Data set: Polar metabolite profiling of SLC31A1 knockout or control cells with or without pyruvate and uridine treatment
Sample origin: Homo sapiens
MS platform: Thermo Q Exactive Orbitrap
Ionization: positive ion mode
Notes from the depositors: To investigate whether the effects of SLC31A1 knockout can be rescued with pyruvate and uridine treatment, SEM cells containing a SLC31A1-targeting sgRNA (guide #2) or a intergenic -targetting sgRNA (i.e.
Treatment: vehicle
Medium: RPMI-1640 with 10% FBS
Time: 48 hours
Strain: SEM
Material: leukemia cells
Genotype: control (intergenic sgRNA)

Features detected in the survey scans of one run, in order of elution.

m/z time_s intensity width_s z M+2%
223.095 369 3.1e4 10 - -
477.949 371 4.8e4 16 - -
294.054 371 3.6e4 49 - -
557.991 371 3.5e4 10 - -
846.895 371 3.2e4 18 - -
403.004 372 4.0e4 9 - -
192.138 372 3.8e4 19 - -
277.200 372 2.9e4 10 - -
102.058 374 1.6e5 24 - -
466.906 374 7.2e4 35 - -
410.939 374 3.6e4 30 - -
175.110 374 3.2e4 7 - -
354.119 374 2.8e4 15 - -
102.059 375 1.3e5 15 - -
217.082 375 8.3e4 34 - -
102.061 375 4.0e4 16 - -
197.044 375 3.3e4 28 - -
140.034 375 2.9e4 13 - -
100.112 377 3.1e5 108 - -
170.117 377 7.6e4 31 - -
102.027 377 7.1e4 44 - -
90.547 377 6.1e4 13 - -
142.069 377 4.6e4 18 - -
147.055 377 3.9e4 55 - -
124.022 377 2.8e4 16 - -
123.080 378 3.6e4 21 - -
236.113 378 2.9e4 37 - -
178.123 380 2.3e5 39 - -
182.067 380 1.9e5 18 - -
169.973 380 4.0e4 9 - -
218.175 380 3.4e4 16 - -
306.081 380 3.2e4 24 - -
315.174 380 3.0e4 12 - -
203.175 380 2.9e4 37 - -
147.076 381 5.0e4 102 - -
282.119 381 4.5e4 15 - -
198.062 381 2.9e4 12 - -
364.988 383 1.1e5 77 - -
118.123 383 5.5e4 30 - -
259.081 383 3.0e4 16 - -
152.057 384 2.0e5 16 - -
146.045 384 1.1e5 21 - -
373.279 384 3.9e4 16 - -
200.165 384 3.7e4 36 - -
179.126 384 2.9e4 10 - -
870.939 384 2.8e4 12 - -
351.009 386 2.4e5 31 1 -
168.011 386 1.7e5 71 - -
188.128 386 1.5e5 25 - -
162.112 386 1.1e5 21 - -
89.997 386 4.5e4 24 - -
439.062 386 4.2e4 24 - -
175.110 386 4.0e4 25 - -
197.056 387 5.0e4 74 - -
117.085 387 3.5e4 27 - -
180.050 387 2.8e4 10 - -
90.091 389 2.2e5 15 - -
398.975 389 5.3e4 15 - -
218.066 389 4.6e4 37 - -
287.123 389 4.0e4 25 - -
335.015 389 3.6e4 24 - -
691.990 389 2.6e4 9 - -
247.128 390 8.1e4 19 - -
460.976 390 3.8e4 34 - -
124.024 392 4.0e4 10 - -
135.055 392 3.2e4 21 - -
364.123 392 2.9e4 28 - -
127.061 392 2.7e4 12 - -
285.071 392 2.7e4 18 - -
380.090 393 1.5e5 25 - -
173.165 393 4.8e4 21 - -
286.104 393 3.9e4 16 - -
333.128 393 2.9e4 15 - -
194.092 393 2.7e4 9 - -
200.103 393 2.6e4 15 - -
461.972 393 2.6e4 21 - -
202.119 395 3.4e5 33 - -
440.942 395 1.7e5 9 - -
286.139 395 1.4e5 9 - -
293.097 395 9.7e4 7 - -
90.547 395 7.9e4 31 - -
345.086 395 7.1e4 44 - -
436.930 395 5.7e4 40 - -
786.593 395 5.1e4 13 - -
367.003 395 4.2e4 28 - -
236.149 395 3.6e4 18 - -
305.133 395 3.5e4 22 - -
212.165 395 3.1e4 16 - -
212.149 395 2.9e4 13 - -
161.165 396 2.4e5 22 - -
501.002 396 8.9e4 61 - -
182.045 396 4.9e4 21 - -
209.077 396 3.6e4 19 - -
179.064 396 3.3e4 28 - -
169.973 396 3.1e4 12 - -
124.024 398 4.9e4 7 - -
516.979 398 3.5e4 34 - -
493.119 398 3.4e4 25 - -
148.097 399 1.3e5 21 - -
455.032 399 5.0e4 31 - -
